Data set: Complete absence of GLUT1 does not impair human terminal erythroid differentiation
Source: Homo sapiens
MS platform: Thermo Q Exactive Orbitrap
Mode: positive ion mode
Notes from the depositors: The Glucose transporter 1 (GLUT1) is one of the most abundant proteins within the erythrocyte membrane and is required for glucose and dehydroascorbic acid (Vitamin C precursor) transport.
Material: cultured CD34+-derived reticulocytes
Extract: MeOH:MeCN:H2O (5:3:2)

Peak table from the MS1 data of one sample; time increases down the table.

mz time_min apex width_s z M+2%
270.7217 2.09 5.7e4 1 - -
334.2372 2.09 4.4e4 2 - -
373.2946 2.09 2.4e4 2 - -
233.1535 2.09 1.5e4 3 - -
125.0711 2.09 1.4e4 2 - -
179.1065 2.10 2.7e5 2 - -
431.3240 2.10 1.9e5 2 1 -
409.3420 2.10 1.4e5 2 1 -
335.2188 2.10 1.2e5 4 1 -
312.2164 2.10 9.8e4 3 - -
413.2866 2.10 9.7e4 3 - -
279.1929 2.10 7.7e4 2 - -
491.2973 2.10 6.5e4 2 - -
256.2268 2.10 6.0e4 2 - -
343.2663 2.10 4.8e4 9 - -
137.1324 2.10 3.2e4 3 - -
221.1898 2.10 2.2e4 4 - -
343.1878 2.10 1.9e4 3 - -
768.5510 2.11 1.8e5 3 1 -
732.5528 2.11 1.6e5 9 1 -
118.0654 2.11 1.4e5 2 - -
504.3420 2.11 7.0e4 2 - -
267.1951 2.11 6.9e4 2 - -
796.5818 2.11 6.8e4 11 - -
403.2451 2.11 6.5e4 2 - -
790.5339 2.11 5.2e4 3 1 -
278.2087 2.11 4.9e4 2 - -
747.6074 2.11 4.8e4 9 1 -
746.5669 2.11 4.3e4 9 - -
689.5579 2.11 4.0e4 48 1 -
792.5503 2.11 3.9e4 6 - -
540.4240 2.11 3.9e4 2 - -
329.1491 2.11 3.8e4 3 - -
592.3962 2.11 3.8e4 3 - -
711.5402 2.11 3.7e4 2 - -
300.2893 2.11 3.6e4 2 - -
773.6217 2.11 3.4e4 9 - -
788.5531 2.11 3.2e4 2 - -
719.5401 2.11 3.1e4 11 - -
807.0675 2.11 3.0e4 2 - -
153.1273 2.11 2.7e4 4 - -
201.1847 2.11 2.6e4 2 - -
748.5250 2.11 2.5e4 4 - -
417.1678 2.11 2.3e4 4 - -
716.5213 2.11 2.2e4 9 - -
359.2187 2.11 2.1e4 3 - -
415.1671 2.11 2.1e4 3 - -
742.5713 2.11 1.7e4 2 - -
381.3832 2.11 1.6e4 3 - -
325.2003 2.11 1.6e4 2 - -
804.5498 2.12 2.7e5 2 1 -
723.5401 2.12 2.4e5 2 1 -
754.5342 2.12 2.1e5 3 1 -
167.0702 2.12 1.9e5 2 - -
768.5870 2.12 1.8e5 3 1 17
360.3620 2.12 1.5e5 3 1 -
546.3524 2.12 1.5e5 2 1 -
121.0650 2.12 1.3e5 2 - -
750.5417 2.12 1.3e5 10 - -
835.6645 2.12 1.1e5 2 1 -
794.5655 2.12 1.1e5 3 1 -
753.5876 2.12 9.8e4 2 - -
742.5360 2.12 9.3e4 3 1 -
296.2217 2.12 8.4e4 2 - -
778.5341 2.12 7.8e4 3 1 -
833.6463 2.12 7.3e4 2 1 -
778.5721 2.12 7.0e4 4 1 -
754.0595 2.12 6.9e4 2 2 -
450.3548 2.12 6.5e4 2 - -
740.5207 2.12 6.2e4 3 1 -
744.5529 2.12 6.1e4 4 1 -
697.5242 2.12 6.1e4 2 - -
212.2007 2.12 5.7e4 2 - -
354.3181 2.12 5.5e4 6 - -
828.5512 2.12 5.3e4 2 1 -
814.5711 2.12 5.2e4 2 1 -
809.6471 2.12 5.0e4 2 - -
753.0523 2.12 4.8e4 2 - -
792.5868 2.12 4.6e4 7 1 -
782.0597 2.12 4.6e4 2 1 -
772.5203 2.12 4.3e4 2 - -
818.5631 2.12 4.2e4 2 1 -
786.5039 2.12 4.1e4 2 1 -
793.5554 2.12 4.0e4 2 - -
751.5731 2.12 3.9e4 2 - -
374.1407 2.12 3.4e4 2 - -
820.5777 2.12 3.2e4 2 - -
381.2427 2.12 3.1e4 3 - -
183.1742 2.12 2.9e4 6 - -
807.6317 2.12 2.7e4 2 - -
371.2766 2.12 2.4e4 5 - -
383.3306 2.12 2.2e4 4 - -
459.3288 2.12 2.2e4 4 - -
415.3023 2.12 1.8e4 5 - -
739.5103 2.12 1.6e4 2 - -
311.2204 2.12 1.6e4 4 - -
837.6169 2.12 1.3e4 2 - -
816.5863 2.12 1.9e5 3 1 -
794.6034 2.12 1.8e5 9 1 24
430.3902 2.12 1.7e5 2 1 -
